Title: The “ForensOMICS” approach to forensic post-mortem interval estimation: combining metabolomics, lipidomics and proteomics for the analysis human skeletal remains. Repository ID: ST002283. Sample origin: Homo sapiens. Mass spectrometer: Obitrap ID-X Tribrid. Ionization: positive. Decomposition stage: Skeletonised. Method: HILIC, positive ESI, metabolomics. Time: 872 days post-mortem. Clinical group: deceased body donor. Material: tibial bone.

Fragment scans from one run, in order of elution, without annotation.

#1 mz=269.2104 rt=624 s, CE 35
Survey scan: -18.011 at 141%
57.9355(83); 136.1270(93); 170.1013(92); 202.1091(100); 257.3235(92)

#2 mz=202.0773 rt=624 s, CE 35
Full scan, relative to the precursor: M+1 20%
61.9043(3); 81.0412(3); 132.0279(2); 133.9511(3); 202.0771(100)

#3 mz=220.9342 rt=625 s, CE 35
56.8107(21); 90.9763(100); 94.0848(26); 96.6117(25); 129.8301(23); 147.3430(28); 147.3504(29); 147.3606(36); 147.3705(33); 147.3794(22); 173.4617(33)

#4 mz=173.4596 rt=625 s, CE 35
70.0648(100); 85.9387(49); 156.0170(51); 169.8617(46); 170.1116(48)

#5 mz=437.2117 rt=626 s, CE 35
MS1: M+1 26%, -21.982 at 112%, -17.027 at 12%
114.8401(10); 208.8540(11); 212.9713(12); 328.1924(11); 422.9603(10); 437.2108(100)

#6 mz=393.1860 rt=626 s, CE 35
67.9465(30); 84.0006(30); 84.8711(35); 90.0854(33); 187.9842(29); 290.1196(33); 300.2538(33); 372.0049(32); 393.1850(100)

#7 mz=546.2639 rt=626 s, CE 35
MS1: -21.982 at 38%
154.1612(12); 163.8476(12); 447.1946(17); 515.3268(13); 546.2633(100)

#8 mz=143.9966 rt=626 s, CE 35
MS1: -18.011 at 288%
70.9699(62); 84.0803(61); 98.0961(100); 101.9265(62)

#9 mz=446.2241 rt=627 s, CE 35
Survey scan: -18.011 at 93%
80.8875(48); 86.0597(67); 99.8654(46); 143.0813(69); 192.1234(43); 276.1190(100); 427.7393(50)

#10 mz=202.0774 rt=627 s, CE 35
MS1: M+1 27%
58.0650(4); 85.0050(3); 102.0911(4); 143.1439(4); 183.1089(4); 197.8933(4); 202.0772(100)

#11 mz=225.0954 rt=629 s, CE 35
53.3345(28); 62.5836(27); 76.5117(31); 154.0246(30); 173.4558(58); 173.4647(60); 225.0953(100)

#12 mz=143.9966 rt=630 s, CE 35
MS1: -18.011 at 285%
60.9629(59); 70.0649(64); 77.9652(52); 98.0962(100)
